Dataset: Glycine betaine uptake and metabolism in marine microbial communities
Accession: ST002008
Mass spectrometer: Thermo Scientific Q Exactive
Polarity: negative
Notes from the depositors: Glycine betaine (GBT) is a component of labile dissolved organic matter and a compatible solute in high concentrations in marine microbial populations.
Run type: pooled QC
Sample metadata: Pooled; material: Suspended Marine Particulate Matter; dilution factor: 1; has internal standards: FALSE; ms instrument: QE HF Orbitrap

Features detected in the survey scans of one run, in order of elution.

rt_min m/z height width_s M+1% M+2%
13.99 131.0354 5.8e5 6 - -
13.99 120.0557 5.1e5 22 - -
13.99 137.9398 3.1e5 25 - -
14.00 114.9352 1.9e5 12 - -
14.02 97.0088 3.6e5 13 - -
14.02 96.9085 3.3e5 13 - -
14.02 174.9368 2.4e5 30 - -
14.04 227.9908 4.2e5 18 - -
14.05 195.9313 5.4e5 13 - -
14.05 213.0732 2.8e5 22 - -
14.07 332.8381 4.1e5 12 - -
14.07 412.8319 3.2e5 8 - -
14.08 176.9968 6.7e5 16 - -
14.08 81.9520 3.3e5 16 - -
14.08 198.9187 2.5e5 14 - -
14.10 314.8766 5.4e5 17 - -
14.10 198.9270 3.2e5 11 - -
14.11 96.8698 4.6e5 8 - -
14.11 100.9591 4.4e5 15 - -
14.13 218.8938 4.5e5 18 - -
14.13 96.9824 3.1e5 10 - -
14.14 115.0754 3.0e5 70 - -
14.14 87.0439 2.8e5 46 - -
14.16 60.9566 3.9e5 41 - -
14.16 96.8887 3.0e5 13 - -
14.16 214.0806 2.7e5 8 - -
14.17 218.9050 3.6e5 18 - -
14.17 74.0235 2.9e5 46 - -
14.19 157.0512 6.6e5 7 - -
14.19 118.0400 6.4e5 6 - -
14.19 133.0510 4.8e5 6 - -
14.19 159.0668 4.7e5 11 - -
14.19 90.0086 4.4e5 9 - -
14.19 88.0029 3.1e5 13 - -
14.19 144.0559 2.7e5 12 - -
14.21 227.9868 3.6e5 22 - -
14.22 138.9367 3.3e5 27 - -
14.22 198.0780 1.8e5 8 - -
14.24 68.0130 6.1e5 15 - -
14.24 66.0086 6.0e5 8 - -
